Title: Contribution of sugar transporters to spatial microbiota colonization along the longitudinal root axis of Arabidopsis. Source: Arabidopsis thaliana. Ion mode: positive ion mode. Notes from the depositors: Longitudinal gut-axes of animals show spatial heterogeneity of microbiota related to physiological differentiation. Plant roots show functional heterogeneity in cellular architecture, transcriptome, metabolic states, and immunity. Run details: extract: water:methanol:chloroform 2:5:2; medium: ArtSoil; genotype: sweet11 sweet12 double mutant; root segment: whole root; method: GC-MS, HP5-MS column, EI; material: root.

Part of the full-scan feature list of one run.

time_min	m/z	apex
23.92	132.1	7.4e3
23.92	125.1	7.1e3
23.92	108.1	6.8e3
23.92	185.1	6.8e3
23.92	162.1	6.7e3
23.92	122.1	6.5e3
23.92	259.2	6.4e3
23.92	354.3	6.4e3
23.92	106.1	6.3e3
23.92	144.1	6.3e3
23.92	99.1	6.1e3
23.92	187.1	5.8e3
23.92	229.1	5.7e3
23.92	169.1	5.1e3
23.92	368.3	5.1e3
23.92	94.0	5.0e3
23.92	115.0	5.0e3
23.92	228.2	4.9e3
23.92	205.1	4.9e3
23.92	287.2	4.9e3
23.92	110.1	4.8e3
23.92	231.1	4.7e3
23.92	274.2	4.7e3
23.92	235.2	4.3e3
23.92	288.2	4.1e3
23.92	150.1	3.8e3
23.92	233.1	3.7e3
23.92	183.1	3.7e3
23.92	195.0	3.4e3
23.92	142.0	2.7e3
23.92	301.2	2.6e3
23.92	72.1	2.6e3
23.92	89.0	2.5e3
23.92	248.1	2.5e3
23.92	84.0	2.2e3
23.92	339.2	2.1e3
23.92	260.1	2.1e3
23.92	68.0	1.8e3
23.92	297.1	1.8e3
23.92	284.1	1.8e3
23.92	222.1	1.5e3
23.93	471.4	1.4e4
23.93	97.1	1.4e4
23.93	123.1	1.2e4
23.93	117.0	1.0e4
23.93	355.3	8.8e3
23.93	261.2	6.5e3
23.93	214.1	5.8e3
23.93	174.1	5.5e3
23.93	273.2	5.4e3
23.93	136.1	4.9e3
23.93	221.1	4.9e3
23.93	227.1	4.6e3
23.93	118.0	4.2e3
23.93	302.3	4.2e3
23.93	395.4	3.9e3
23.93	234.2	3.7e3
23.93	116.0	3.4e3
23.93	196.1	3.4e3
23.93	200.1	3.3e3
23.93	141.0	3.2e3
23.93	367.3	3.1e3
23.93	342.1	3.1e3
23.93	186.1	2.5e3
23.93	345.2	2.4e3
23.93	239.1	2.3e3
23.93	250.1	2.1e3
23.93	230.1	2.0e3
23.93	346.0	2.0e3
23.93	188.1	2.0e3
23.93	242.1	1.8e3
23.93	268.0	1.6e3
23.93	151.1	6.0e3
23.93	178.1	2.9e3
23.93	80.0	2.8e3
23.93	168.0	2.1e3
23.93	198.1	1.6e3
23.93	180.0	1.6e3
23.93	484.4	2.5e3
23.93	285.1	1.5e3
24.01	215.1	2.0e3
24.29	441.2	2.0e3
24.33	315.0	1.7e3
24.34	430.0	1.7e3
24.36	430.1	2.2e3
24.37	369.1	2.2e3
24.37	223.0	2.0e3
24.37	221.1	9.4e3
24.37	357.0	1.9e3
24.38	295.1	3.9e3
24.38	222.0	2.7e3
24.38	429.1	4.4e3
24.38	431.1	1.6e3
24.40	355.1	7.3e3
24.41	503.1	1.7e3
24.67	327.9	2.3e3
24.67	284.0	2.3e3
24.67	403.0	1.9e3
24.67	431.1	1.1e4
24.67	297.1	3.8e3
